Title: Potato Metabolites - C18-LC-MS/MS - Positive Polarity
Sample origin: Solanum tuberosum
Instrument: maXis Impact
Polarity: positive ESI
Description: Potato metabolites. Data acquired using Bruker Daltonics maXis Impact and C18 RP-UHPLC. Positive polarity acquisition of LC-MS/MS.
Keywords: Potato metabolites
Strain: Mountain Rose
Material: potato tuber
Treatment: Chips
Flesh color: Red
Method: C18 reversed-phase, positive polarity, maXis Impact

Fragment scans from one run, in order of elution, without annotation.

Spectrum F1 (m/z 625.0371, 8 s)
331.953 3
353.957 2
393.972 4
413.975 3
415.973 2
455.985 4
475.994 4
477.988 6
540.005 16
541.008 4
558.015 6
622.028 100
623.030 37

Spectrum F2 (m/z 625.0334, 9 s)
331.951 2
393.968 4
413.973 3
415.971 3
455.986 4
475.993 4
477.988 6
478.990 3
540.005 16
541.004 5
558.014 6
622.028 100
623.030 39

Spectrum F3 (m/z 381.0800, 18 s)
112.111 21
138.053 25
163.090 21
217.122 21
219.025 23
223.110 21
253.123 21
271.131 29
297.109 30
343.149 24
361.158 25
378.139 20
379.167 25
381.080 100

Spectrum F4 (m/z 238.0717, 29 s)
110.060 100
119.059 65
121.077 55
133.076 53
154.049 74
158.068 71
160.088 55
161.108 86
162.111 53
164.070 92
166.087 68
179.116 97
193.096 89
202.100 56

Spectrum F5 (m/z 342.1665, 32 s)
148.112 68
175.124 44
176.108 84
199.105 70
202.086 51
204.100 38
215.102 64
219.113 62
255.132 39
255.168 98
265.118 52
324.154 58
325.141 100
342.166 60

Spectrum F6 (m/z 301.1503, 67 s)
130.099 37
137.107 33
166.086 100
178.087 72
179.118 24
196.098 58
197.126 28
198.110 22
215.139 44
216.145 22
254.115 28
271.143 36
299.160 34
301.147 34

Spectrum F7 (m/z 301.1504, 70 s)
106.067 35
124.079 27
130.099 72
134.060 27
137.070 30
138.061 32
166.086 72
177.097 29
191.120 27
196.097 100
254.124 32
267.096 36
284.124 36
299.162 40

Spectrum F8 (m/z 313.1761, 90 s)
121.075 12
136.098 8
149.106 7
151.088 7
165.099 8
179.118 6
207.111 13
224.144 7
227.140 18
251.145 7
279.127 9
296.166 7
311.162 9
313.176 100

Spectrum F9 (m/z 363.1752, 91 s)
177.102 40
213.122 42
214.134 66
230.131 31
242.129 58
245.134 32
256.145 50
260.139 67
273.123 34
284.140 54
305.161 100
345.166 43
347.172 50
363.174 92

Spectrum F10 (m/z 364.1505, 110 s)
145.075 29
173.077 22
178.088 22
199.091 29
205.096 24
209.092 27
217.100 25
219.113 22
231.078 22
235.108 100
236.113 39
286.121 26
362.192 30
364.149 76

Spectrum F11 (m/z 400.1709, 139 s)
175.086 30
177.101 27
189.102 27
199.088 27
217.099 27
231.118 26
235.106 34
238.074 25
286.119 33
300.133 31
346.140 37
364.151 33
382.157 49
400.172 100

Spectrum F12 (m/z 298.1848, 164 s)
124.039 7
134.060 7
134.089 5
135.088 5
149.107 100
150.110 9
195.115 6
208.155 10
218.129 6
221.129 7
239.138 21
281.149 17
282.154 7
298.181 8

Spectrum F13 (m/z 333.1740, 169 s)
130.085 20
156.098 13
170.078 13
172.110 18
185.077 15
187.095 16
214.107 100
245.131 13
259.130 13
271.120 42
273.130 14
275.143 14
318.147 13
333.175 32

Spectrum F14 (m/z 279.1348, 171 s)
133.076 34
146.061 18
148.076 28
149.108 31
174.084 18
175.089 38
176.074 19
176.105 20
188.094 34
189.104 32
193.097 38
261.123 19
263.140 38
279.135 100

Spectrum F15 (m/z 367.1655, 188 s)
152.110 40
161.062 38
162.094 51
173.106 39
177.105 45
179.070 66
207.114 38
221.091 87
232.105 48
238.117 100
249.134 47
262.121 42
350.148 45
365.171 50

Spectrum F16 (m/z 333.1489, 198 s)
95.061 21
135.093 28
161.109 21
169.079 29
178.049 21
184.058 21
205.097 28
229.100 27
243.162 23
247.119 20
250.119 32
255.113 22
285.127 25
333.148 100

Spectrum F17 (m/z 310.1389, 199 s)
110.058 41
114.051 29
114.102 34
127.037 32
135.092 34
138.055 100
145.079 26
148.076 29
163.087 50
181.100 45
184.062 42
221.127 29
250.116 35
310.142 38

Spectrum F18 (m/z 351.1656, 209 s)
130.053 60
146.096 48
161.107 72
174.092 62
192.105 98
207.113 100
208.122 70
210.112 49
219.112 74
220.107 78
225.124 46
226.131 57
334.142 50
349.180 48

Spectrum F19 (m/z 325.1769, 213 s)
111.044 57
135.091 39
137.107 76
161.109 42
166.089 41
175.123 43
193.096 62
209.128 54
215.139 77
227.141 100
289.121 56
307.130 43
323.160 51
325.178 61

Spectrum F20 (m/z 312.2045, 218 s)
133.076 11
135.092 12
145.076 16
163.087 26
163.124 100
177.138 11
180.090 46
181.098 19
217.136 13
218.130 18
222.170 19
246.124 24
253.155 28
292.132 14

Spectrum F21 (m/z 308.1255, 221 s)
133.075 82
147.051 65
147.094 86
159.094 77
162.058 100
179.083 79
202.096 71
205.098 95
207.116 81
217.078 85
219.115 66
250.117 67
266.103 86
291.100 65

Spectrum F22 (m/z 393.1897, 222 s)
146.060 39
148.076 59
175.088 36
191.082 85
219.078 30
243.114 24
245.129 27
288.136 67
289.121 67
313.132 22
317.115 21
331.142 76
359.136 57
393.190 100

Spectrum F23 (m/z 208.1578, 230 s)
107.061 16
108.069 18
121.076 3
125.071 6
133.077 6
134.083 4
149.108 100
150.111 13

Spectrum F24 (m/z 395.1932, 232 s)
163.084 44
175.087 54
201.098 48
205.101 43
210.116 72
228.114 46
231.121 49
267.134 48
269.158 44
352.148 51
377.181 51
379.185 48
393.207 100
395.192 71

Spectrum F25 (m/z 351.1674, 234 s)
108.044 51
161.074 59
163.089 46
164.070 56
177.105 47
178.086 44
188.093 47
189.105 59
191.120 42
203.084 63
250.113 54
333.148 42
334.152 56
349.178 100

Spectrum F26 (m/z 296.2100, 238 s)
120.080 17
133.076 16
147.091 20
149.108 20
161.108 17
162.057 16
163.126 100
191.119 16
193.136 18
219.152 35
221.133 17
237.162 86
249.123 16
279.176 19

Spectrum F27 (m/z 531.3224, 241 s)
123.046 6
165.057 6
222.115 100
223.118 14
293.189 72
294.191 17
295.196 3
531.323 21

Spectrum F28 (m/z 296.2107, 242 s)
146.084 33
147.092 27
159.092 37
175.124 34
176.132 29
187.124 100
188.127 24
189.141 58
205.135 30
217.135 73
218.137 27
219.151 51
235.147 66
237.162 99

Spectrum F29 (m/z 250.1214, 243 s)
120.046 9
121.077 100
122.080 8
123.093 7
137.072 10
149.108 34
150.110 11
163.090 12
163.124 8
173.105 8
175.123 7
195.115 14
213.098 7
233.128 8

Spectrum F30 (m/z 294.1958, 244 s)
147.093 12
173.109 18
175.125 19
176.131 11
187.125 36
189.141 66
190.143 10
204.128 30
205.135 18
217.136 100
218.138 13
229.147 13
235.147 80
294.195 20

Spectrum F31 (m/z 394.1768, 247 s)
133.081 48
146.087 41
159.093 45
175.088 41
186.095 40
199.106 49
203.122 48
217.101 49
243.113 60
259.116 41
265.119 43
376.188 43
392.188 100
392.220 54

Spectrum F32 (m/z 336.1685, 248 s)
123.046 100
147.095 59
148.079 63
160.076 49
161.073 57
161.111 75
203.082 43
203.123 67
219.116 48
221.103 47
250.082 43
277.125 63
318.155 42
334.182 58

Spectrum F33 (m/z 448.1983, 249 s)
127.040 15
178.087 13
202.096 15
259.122 100
260.124 25
284.117 28
301.138 18
302.127 33
351.137 14
406.174 33
430.179 14
446.200 22
446.235 13
448.204 63

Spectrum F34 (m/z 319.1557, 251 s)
160.077 57
171.092 48
200.099 44
203.118 43
205.100 50
219.078 100
231.078 47
235.110 69
259.119 50
261.127 51
262.157 55
263.136 56
277.133 78
317.159 52

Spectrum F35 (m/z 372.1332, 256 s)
117.034 3
135.045 12
142.033 2
145.030 14
163.041 100
164.044 9

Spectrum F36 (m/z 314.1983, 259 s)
118.066 18
136.115 23
152.146 87
180.104 39
188.109 36
190.124 20
206.120 21
220.101 56
223.111 32
224.095 53
224.169 44
234.118 45
280.122 31
314.200 100

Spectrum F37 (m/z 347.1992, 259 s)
105.071 65
149.109 93
186.116 71
189.067 59
191.084 65
200.110 78
211.093 72
215.080 67
226.127 64
305.149 64
328.168 64
331.172 64
345.188 80
347.197 100

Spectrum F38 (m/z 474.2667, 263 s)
123.046 12
165.057 15
222.116 100
223.119 13
236.131 9
293.190 3
310.217 3
456.256 2
457.242 3
474.267 37

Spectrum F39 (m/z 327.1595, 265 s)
137.114 44
171.098 42
177.144 37
178.127 42
192.081 37
197.110 45
222.116 61
224.130 38
250.109 100
264.123 40
274.113 49
275.178 44
293.192 38
311.201 36

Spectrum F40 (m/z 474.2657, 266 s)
123.044 10
147.046 54
162.078 10
165.055 20
222.115 100
223.117 13
236.130 14
243.114 9
293.105 11
293.188 10
457.237 7
471.222 7
472.220 10
474.264 56

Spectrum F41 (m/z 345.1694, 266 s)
107.062 42
108.046 70
122.100 57
138.056 54
147.056 38
150.094 42
165.104 80
173.114 38
199.132 40
222.116 87
239.119 40
250.110 100
274.111 55
343.216 45

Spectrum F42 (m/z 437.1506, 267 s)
107.050 24
107.073 9
127.040 10
139.041 100
147.046 34
149.061 34
173.066 9
191.074 24
237.091 13
275.094 14
275.165 11
289.162 11
435.179 14
435.222 12

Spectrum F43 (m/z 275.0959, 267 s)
105.072 33
123.045 11
135.092 13
163.090 13
182.100 11
188.121 24
209.110 100
210.112 20
211.091 12
215.119 11
216.114 11
255.115 37
257.128 12
257.169 22

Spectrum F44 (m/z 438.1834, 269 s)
111.048 23
139.040 61
146.082 48
147.046 100
147.098 26
149.066 23
161.072 31
192.067 25
201.102 34
230.129 29
308.130 28
422.207 26
436.211 24
436.246 28

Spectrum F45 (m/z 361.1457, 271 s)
161.076 54
199.089 46
212.108 67
231.116 55
256.101 88
258.116 50
275.175 41
281.191 46
284.097 100
308.099 54
326.108 49
341.214 69
345.187 80
359.221 58

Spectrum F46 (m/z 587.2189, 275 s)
111.043 8
136.075 8
146.083 7
147.046 100
148.048 11
165.061 7
211.075 25
238.074 8
260.078 15
278.092 18
293.106 38
294.110 8
585.248 9
585.289 14

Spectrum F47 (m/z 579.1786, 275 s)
137.074 10
147.045 15
148.052 9
271.064 100
272.069 17
272.128 9
274.118 10
289.140 16
290.114 9
359.139 10
457.182 10
560.239 10
576.245 10
577.252 20

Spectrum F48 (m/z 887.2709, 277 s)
175.121 3
271.063 100
272.065 14
273.065 3
289.072 3
293.106 4
339.150 3
433.116 13
466.181 3
620.240 3
725.213 13
726.215 7
761.997 3
887.272 8

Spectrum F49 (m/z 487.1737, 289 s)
111.048 29
137.069 29
147.046 28
199.087 87
202.128 28
206.089 28
225.106 27
253.120 34
271.062 32
307.118 32
314.186 28
325.119 100
358.165 30
485.236 59

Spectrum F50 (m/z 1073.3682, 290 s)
147.045 79
148.048 19
289.120 73
290.126 15
293.103 88
294.106 14
439.153 100
440.156 26
457.163 53
458.169 18
601.206 27
602.201 13
619.219 59
620.217 14

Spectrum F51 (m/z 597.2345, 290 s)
121.027 22
127.041 20
147.045 100
148.048 23
188.069 19
251.113 21
271.061 41
272.064 23
293.098 22
482.191 24
485.211 40
489.241 21
582.221 22
595.274 30

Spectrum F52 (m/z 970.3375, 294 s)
147.044 16
228.103 7
293.103 22
294.106 4
311.092 4
336.124 15
337.125 4
354.135 100
355.139 27
498.175 5
516.187 30
517.191 9
808.282 7
970.335 15

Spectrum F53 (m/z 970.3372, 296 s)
147.044 24
228.103 9
293.102 28
294.105 7
311.090 4
336.124 21
337.123 8
354.134 100
355.137 25
498.175 11
516.186 23
517.189 9
808.282 6
970.335 24

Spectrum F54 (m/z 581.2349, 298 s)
111.043 10
121.027 8
147.044 100
148.047 8
163.036 9
195.074 8
202.081 10
271.065 29
271.128 10
289.138 26
290.148 11
293.101 24
323.057 8
328.137 8

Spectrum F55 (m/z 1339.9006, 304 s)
147.043 15
271.060 100
272.064 15
293.101 12
294.103 3
433.110 23
434.114 7
725.201 34
726.210 14
727.209 4
887.258 48
888.259 25
889.259 7
890.256 4

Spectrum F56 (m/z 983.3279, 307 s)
147.043 46
148.048 21
178.055 25
199.086 100
271.061 33
289.074 40
293.102 76
294.106 24
349.120 41
350.115 28
367.133 30
433.120 21
606.308 21
725.206 27

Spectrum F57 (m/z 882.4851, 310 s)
147.044 3
271.060 100
272.066 2
293.104 2
433.112 12
725.206 20
880.327 2
880.470 3
882.483 59

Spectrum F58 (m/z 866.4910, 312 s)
147.042 1
271.063 1
866.490 100

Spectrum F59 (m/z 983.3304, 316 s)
147.043 72
148.050 21
199.087 100
200.089 30
271.058 65
272.068 18
293.100 75
349.117 28
351.125 16
367.130 35
368.132 18
433.110 18
725.209 16
887.255 17

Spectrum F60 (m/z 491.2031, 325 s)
130.064 11
147.044 100
148.045 19
163.086 15
164.069 17
194.115 13
199.104 29
205.088 12
271.057 12
293.107 13
294.109 12
337.106 11
398.339 11
461.168 13
